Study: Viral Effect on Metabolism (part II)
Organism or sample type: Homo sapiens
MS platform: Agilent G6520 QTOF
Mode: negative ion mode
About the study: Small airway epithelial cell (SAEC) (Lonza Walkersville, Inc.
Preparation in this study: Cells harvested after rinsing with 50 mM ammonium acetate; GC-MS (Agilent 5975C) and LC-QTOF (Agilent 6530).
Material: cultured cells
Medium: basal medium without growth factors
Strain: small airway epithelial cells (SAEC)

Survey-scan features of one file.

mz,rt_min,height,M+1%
249.025,1.60,7.2e3,-
572.478,1.62,5.4e3,50
574.490,1.62,4.9e3,48
536.502,1.65,4.3e3,45
219.175,1.65,4.1e3,-
845.605,1.68,4.3e3,-
235.181,1.68,4.1e3,-
816.571,1.70,1.3e4,-
445.188,1.70,4.1e3,-
607.384,1.73,1.2e4,40
793.544,1.73,5.6e3,-
755.456,1.73,5.3e3,60
448.264,1.75,5.8e3,-
414.253,1.75,5.0e3,-
763.567,1.77,8.9e3,-
461.290,1.77,6.1e3,-
432.264,1.77,6.0e3,-
202.055,1.77,5.4e3,-
249.034,1.78,7.0e3,-
475.302,1.78,4.6e3,-
418.252,1.78,4.1e3,-
253.021,1.80,8.2e3,18
473.282,1.80,4.9e3,-
470.255,1.80,4.7e3,-
591.337,1.80,4.3e3,-
489.294,1.80,4.2e3,47
416.270,1.82,1.4e4,33
581.368,1.82,1.2e4,39
459.310,1.82,7.1e3,-
487.285,1.82,5.9e3,-
447.276,1.82,5.8e3,-
449.291,1.82,5.2e3,-
275.220,1.83,8.0e3,-
122.968,1.83,4.7e3,-
121.030,1.83,4.4e3,-
435.282,1.83,4.2e3,-
820.573,1.85,1.2e4,41
736.536,1.85,4.3e3,61
792.546,1.87,1.2e4,-
572.480,1.87,9.9e3,38
574.491,1.87,8.0e3,41
778.568,1.87,6.1e3,49
847.599,1.87,4.5e3,-
433.295,1.92,2.2e4,29
407.279,1.92,1.1e4,28
846.597,1.92,8.1e3,-
764.547,1.93,6.0e3,77
788.543,1.93,5.3e3,47
390.253,1.93,5.1e3,-
536.503,1.95,2.4e4,40
818.577,1.95,2.0e4,48
538.518,1.95,1.8e4,33
790.553,1.95,1.5e4,51
816.573,1.95,1.4e4,50
761.577,1.95,7.1e3,-
776.575,1.95,6.8e3,47
804.600,1.95,6.0e3,50
385.072,1.95,5.8e3,-
762.551,1.95,4.9e3,-
534.487,1.95,4.7e3,45
844.603,1.97,1.0e4,65
596.524,1.97,9.1e3,46
239.061,1.97,7.1e3,-
313.078,1.97,6.6e3,29
223.029,1.97,5.8e3,-
706.631,1.97,4.3e3,-
281.248,1.98,2.6e4,-
253.217,1.98,1.5e4,19
165.041,1.98,7.6e3,21
598.538,1.98,7.0e3,46
679.552,1.98,4.3e3,-
653.533,1.98,4.3e3,53
363.090,2.00,5.0e4,15
315.289,2.00,1.1e4,25
336.326,2.00,9.3e3,-
423.110,2.00,8.0e3,-
648.626,2.00,5.9e3,-
510.487,2.00,5.2e3,-
503.161,2.02,8.3e3,24
646.612,2.02,8.2e3,54
401.320,2.02,4.8e3,26
651.518,2.02,4.8e3,45
373.294,2.02,4.6e3,29
389.322,2.02,4.1e3,-
239.238,2.03,8.9e3,-
503.159,2.03,8.5e3,23
727.187,2.03,6.3e3,-
1069.304,2.03,5.2e3,-
341.108,2.05,9.6e5,13
705.205,2.05,5.7e4,29
721.179,2.05,1.1e4,-
265.253,2.05,4.9e3,-
343.320,2.05,4.4e3,33
683.224,2.07,2.7e5,26
401.128,2.07,6.7e4,16
282.252,2.07,5.6e3,-
445.185,2.08,2.4e4,28
59.015,2.10,2.4e4,-
219.175,2.12,3.4e4,16
473.218,2.13,9.3e3,34
